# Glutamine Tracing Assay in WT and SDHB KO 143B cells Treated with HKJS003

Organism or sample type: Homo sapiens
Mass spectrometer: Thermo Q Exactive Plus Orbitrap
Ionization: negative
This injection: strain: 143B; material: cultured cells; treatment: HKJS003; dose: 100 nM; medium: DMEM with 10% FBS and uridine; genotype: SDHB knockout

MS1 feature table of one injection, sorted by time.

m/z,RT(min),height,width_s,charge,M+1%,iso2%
147.019,16.15,5.9e4,16,-,-,-
188.082,16.15,5.7e4,9,-,-,-
181.072,16.15,5.5e4,7,-,-,-
164.057,16.15,5.4e4,22,-,-,-
204.052,16.18,4.8e4,17,-,-,-
141.055,16.18,4.4e4,6,-,-,-
109.003,16.20,1.0e5,7,-,-,-
215.057,16.20,6.8e4,35,-,-,-
72.992,16.20,6.4e4,7,-,-,-
122.071,16.20,6.0e4,17,-,-,-
176.065,16.20,5.1e4,17,-,-,-
216.052,16.20,4.9e4,6,-,-,-
167.045,16.22,5.7e4,17,-,-,-
96.959,16.22,4.6e4,12,-,-,-
101.018,16.25,4.4e4,7,-,-,-
116.932,16.34,4.4e4,7,-,-,-
181.072,16.37,5.9e4,6,-,-,-
199.097,16.37,4.9e4,23,-,-,-
217.084,16.37,4.6e4,6,-,-,-
85.998,16.39,4.6e4,13,-,-,-
88.003,16.39,4.4e4,19,-,-,-
116.923,16.44,4.6e4,6,-,-,-
